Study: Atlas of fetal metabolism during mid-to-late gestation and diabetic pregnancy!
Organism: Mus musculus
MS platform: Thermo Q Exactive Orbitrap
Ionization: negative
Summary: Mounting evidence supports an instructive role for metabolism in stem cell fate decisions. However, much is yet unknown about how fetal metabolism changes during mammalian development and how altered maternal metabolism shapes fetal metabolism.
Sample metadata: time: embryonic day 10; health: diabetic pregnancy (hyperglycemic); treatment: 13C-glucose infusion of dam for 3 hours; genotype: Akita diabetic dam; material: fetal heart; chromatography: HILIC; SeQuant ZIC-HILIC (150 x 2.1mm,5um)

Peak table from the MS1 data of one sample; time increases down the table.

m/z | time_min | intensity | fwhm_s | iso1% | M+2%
479.867 | 25.06 | 1.1e4 | 58 | - | -
267.160 | 25.06 | 1.1e4 | 177 | - | -
141.054 | 25.12 | 9.9e3 | 85 | - | -
169.086 | 25.18 | 1.5e4 | 127 | - | -
462.853 | 25.18 | 1.3e4 | 54 | - | -
172.061 | 25.18 | 9.9e3 | 36 | - | -
79.956 | 25.24 | 2.8e4 | 40 | - | -
324.910 | 25.24 | 1.7e4 | 113 | - | -
128.070 | 25.24 | 1.2e4 | 72 | - | -
83.024 | 25.24 | 1.1e4 | 47 | - | -
100.003 | 25.24 | 1.0e4 | 166 | - | -
182.928 | 25.30 | 4.5e4 | 14 | - | -
166.060 | 25.30 | 1.8e4 | 54 | - | -
169.122 | 25.30 | 1.4e4 | 163 | - | -
182.984 | 25.30 | 1.4e4 | 32 | - | -
180.102 | 25.30 | 9.9e3 | 43 | - | -
126.091 | 25.36 | 1.0e4 | 149 | - | -
327.180 | 25.36 | 9.9e3 | 137 | - | -
182.938 | 25.42 | 1.4e5 | 69 | - | -
182.956 | 25.42 | 1.2e5 | 47 | - | -
182.955 | 25.42 | 1.1e5 | 204 | - | -
184.952 | 25.42 | 4.0e4 | 140 | - | -
166.031 | 25.42 | 2.7e4 | 61 | - | -
166.046 | 25.42 | 2.3e4 | 126 | - | -
182.943 | 25.42 | 1.9e4 | 25 | - | -
94.969 | 25.42 | 1.9e4 | 99 | - | -
187.133 | 25.42 | 1.1e4 | 214 | - | -
420.169 | 25.54 | 1.1e4 | 21 | - | -
164.034 | 25.54 | 9.8e3 | 80 | - | -
166.076 | 25.60 | 2.7e4 | 94 | - | -
469.011 | 25.60 | 1.2e4 | 145 | - | -
169.053 | 25.60 | 1.1e4 | 65 | - | -
182.947 | 25.66 | 4.3e4 | 57 | - | -
94.992 | 25.66 | 4.2e4 | 110 | - | -
185.029 | 25.66 | 1.8e4 | 29 | - | -
184.943 | 25.66 | 1.6e4 | 120 | - | -
165.996 | 25.66 | 1.6e4 | 195 | - | -
282.280 | 25.66 | 1.1e4 | 94 | - | -
243.087 | 25.66 | 1.1e4 | 163 | - | -
88.047 | 25.72 | 1.0e4 | 39 | - | -
183.030 | 25.78 | 9.4e4 | 32 | - | -
254.103 | 25.78 | 1.3e4 | 128 | - | -
169.086 | 25.78 | 1.2e4 | 74 | - | -
186.076 | 25.78 | 1.0e4 | 36 | - | -
199.144 | 25.84 | 1.3e4 | 221 | - | -
182.936 | 25.90 | 1.5e5 | 78 | - | -
166.029 | 25.90 | 3.3e4 | 89 | - | -
471.008 | 25.90 | 1.2e4 | 187 | - | -
376.071 | 25.90 | 1.0e4 | 144 | - | -
192.069 | 25.90 | 9.9e3 | 100 | - | -
182.987 | 25.96 | 1.2e5 | 74 | - | -
182.898 | 25.96 | 8.6e4 | 47 | - | -
184.932 | 25.96 | 4.7e4 | 89 | - | -
312.992 | 25.96 | 1.1e4 | 112 | - | -
167.053 | 26.01 | 2.4e4 | 75 | - | -
182.930 | 26.08 | 5.9e4 | 78 | - | -
183.027 | 26.08 | 5.9e4 | 32 | - | -
79.956 | 26.08 | 3.0e4 | 92 | - | -
184.994 | 26.08 | 1.5e4 | 137 | - | -
169.053 | 26.08 | 1.0e4 | 32 | - | -
182.943 | 26.14 | 1.7e4 | 39 | - | -
100.039 | 26.14 | 1.4e4 | 611 | - | -
133.990 | 26.14 | 1.1e4 | 28 | - | -
166.060 | 26.43 | 2.1e4 | 67 | - | -
183.000 | 26.49 | 1.6e4 | 32 | - | -
387.997 | 26.49 | 1.0e4 | 28 | - | -
182.896 | 26.55 | 5.8e4 | 14 | - | -
166.046 | 26.55 | 2.3e4 | 107 | - | -
167.052 | 26.55 | 2.1e4 | 21 | - | -
182.938 | 26.60 | 1.2e5 | 25 | - | -
116.927 | 26.60 | 7.4e4 | 14 | - | -
166.078 | 26.60 | 2.8e4 | 53 | - | -
184.952 | 26.66 | 3.8e4 | 84 | - | -
374.244 | 26.72 | 1.0e4 | 87 | - | -
261.113 | 26.78 | 1.2e4 | 257 | - | -
169.085 | 26.84 | 1.4e4 | 49 | - | -
184.978 | 26.84 | 1.1e4 | 42 | - | -
167.053 | 26.96 | 2.3e4 | 28 | - | -
184.987 | 27.02 | 4.6e4 | 35 | - | -
166.076 | 27.02 | 2.9e4 | 35 | - | -
223.133 | 27.07 | 9.8e3 | 134 | - | -
116.927 | 27.13 | 4.5e4 | 14 | - | -
182.948 | 27.19 | 3.3e4 | 70 | - | -
184.943 | 27.19 | 1.2e4 | 45 | - | -
166.039 | 27.19 | 1.1e4 | 28 | - | -
166.046 | 27.42 | 2.6e4 | 63 | - | -
95.984 | 27.42 | 1.1e4 | 94 | - | -
182.934 | 27.47 | 1.1e5 | 20 | - | -
183.028 | 27.82 | 9.2e4 | 34 | - | -
